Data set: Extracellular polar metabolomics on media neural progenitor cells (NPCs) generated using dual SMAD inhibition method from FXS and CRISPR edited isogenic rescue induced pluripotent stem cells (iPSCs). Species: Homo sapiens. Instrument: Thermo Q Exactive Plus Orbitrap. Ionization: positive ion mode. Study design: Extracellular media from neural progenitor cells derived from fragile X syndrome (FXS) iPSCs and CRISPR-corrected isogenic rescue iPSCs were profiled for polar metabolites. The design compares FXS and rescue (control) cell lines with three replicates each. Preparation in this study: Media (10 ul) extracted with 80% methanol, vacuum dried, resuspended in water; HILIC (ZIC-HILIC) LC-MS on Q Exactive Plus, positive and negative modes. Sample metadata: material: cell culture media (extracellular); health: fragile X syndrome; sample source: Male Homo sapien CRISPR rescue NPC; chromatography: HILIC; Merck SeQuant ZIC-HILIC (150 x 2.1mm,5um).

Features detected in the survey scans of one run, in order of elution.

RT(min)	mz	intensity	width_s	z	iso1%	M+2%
7.91	141.066	2.5e5	31	-	-	-
7.91	156.087	2.5e5	17	-	-	-
7.91	156.058	2.1e5	17	-	-	-
7.91	259.573	2.0e5	14	-	-	-
7.91	156.098	1.8e5	7	-	-	-
7.91	155.045	1.5e5	13	-	-	-
7.91	209.149	1.4e5	27	-	-	-
7.91	127.106	1.4e5	33	-	-	-
7.91	169.541	1.3e5	11	-	-	-
7.91	200.066	1.2e5	9	-	-	-
7.91	339.373	1.2e5	17	-	-	-
7.91	175.098	1.1e5	13	-	-	-
7.91	134.117	1.1e5	26	-	-	-
7.91	94.048	9.9e4	13	-	-	-
7.91	110.108	8.1e4	7	-	-	-
7.93	204.113	1.9e5	21	-	-	-
7.93	367.065	1.4e5	10	-	-	-
7.93	170.096	9.4e4	74	-	-	-
7.96	307.026	2.8e5	9	-	-	-
7.96	244.079	1.9e5	10	-	-	-
7.96	367.164	1.6e5	17	-	-	-
7.96	97.029	1.4e5	31	-	-	-
7.96	209.033	1.3e5	14	-	-	-
7.96	103.123	1.2e5	30	-	-	-
7.96	125.038	9.1e4	27	-	-	-
7.98	220.557	4.8e5	10	-	-	-
7.98	225.144	3.2e5	21	-	-	-
7.98	179.062	3.0e5	17	-	-	-
7.98	255.154	2.7e5	37	-	-	-
7.98	183.079	2.2e5	20	-	-	-
7.98	152.082	2.1e5	17	-	-	-
7.98	390.105	1.9e5	16	-	-	-
7.98	184.045	1.8e5	11	-	-	-
7.98	250.176	1.6e5	30	-	-	-
7.98	133.075	1.6e5	28	-	-	-
7.98	279.159	1.5e5	16	-	-	-
7.98	372.318	1.4e5	138	-	-	-
7.98	296.020	1.4e5	23	-	-	-
7.98	131.081	1.4e5	23	-	-	-
7.98	194.077	1.3e5	6	-	-	-
7.98	146.129	1.2e5	26	-	-	-
7.98	435.057	1.2e5	11	-	-	-
7.98	315.107	9.8e4	9	-	-	-
8.00	140.002	3.4e5	17	-	-	-
8.00	189.113	2.9e5	23	-	-	-
8.00	136.048	2.7e5	11	-	-	-
8.00	181.028	2.7e5	17	-	-	-
8.00	239.032	2.6e5	7	-	-	-
8.00	221.111	2.1e5	18	-	-	-
8.00	143.019	1.8e5	10	-	-	-
8.00	227.129	1.6e5	18	-	-	-
8.00	215.556	1.4e5	10	-	-	-
8.00	154.059	1.3e5	9	-	-	-
8.00	232.137	1.2e5	6	-	-	-
8.00	105.111	1.2e5	17	-	-	-
8.03	180.086	4.6e5	18	-	-	-
8.03	91.059	4.3e5	10	-	-	-
8.03	144.065	4.3e5	81	-	-	-
8.03	151.039	3.2e5	9	-	-	-
8.03	296.066	3.1e5	13	-	-	-
8.03	247.106	2.0e5	74	-	-	-
8.03	306.061	1.9e5	20	-	-	-
8.03	216.066	1.9e5	21	-	-	-
8.03	175.119	1.8e5	43	-	-	-
8.03	300.155	1.5e5	23	-	-	-
8.03	127.039	1.5e5	24	-	-	-
8.03	145.050	1.4e5	28	-	-	-
8.03	341.101	1.3e5	9	-	-	-
8.03	184.144	1.2e5	110	-	-	-
8.03	167.048	9.5e4	10	-	-	-
8.03	213.094	8.4e4	9	-	-	-
8.05	183.047	3.5e5	6	-	-	-
8.05	198.097	3.2e5	14	-	-	-
8.05	358.218	3.1e5	23	-	-	-
8.05	124.024	1.8e5	17	-	-	-
8.05	272.160	1.6e5	23	-	-	-
8.05	91.054	1.6e5	20	-	-	-
8.05	239.160	1.6e5	71	-	-	-
8.05	469.079	1.4e5	27	-	-	-
8.05	133.076	1.3e5	17	-	-	-
8.05	108.045	1.1e5	14	-	-	-
8.05	168.065	9.0e4	11	-	-	-
8.08	365.086	1.8e5	8	-	-	-
8.08	349.109	1.8e5	6	-	-	-
8.08	128.090	1.7e5	33	-	-	-
8.08	212.212	1.5e5	31	-	-	-
8.08	204.179	1.4e5	31	-	-	-
8.08	222.181	1.4e5	27	-	-	-
8.08	233.149	1.2e5	11	-	-	-
8.08	283.175	1.1e5	17	-	-	-
8.10	130.039	2.8e5	10	-	-	-
8.10	105.122	2.5e5	70	-	-	-
8.10	347.085	2.3e5	14	-	-	-
8.10	445.164	2.2e5	13	-	-	-
8.10	542.198	2.2e5	8	-	-	-
8.10	196.116	1.8e5	13	-	-	-
8.10	199.107	1.8e5	94	-	-	-
8.10	218.092	1.7e5	23	-	-	-
8.10	254.102	1.5e5	23	-	-	-
8.10	236.103	1.5e5	41	-	-	-
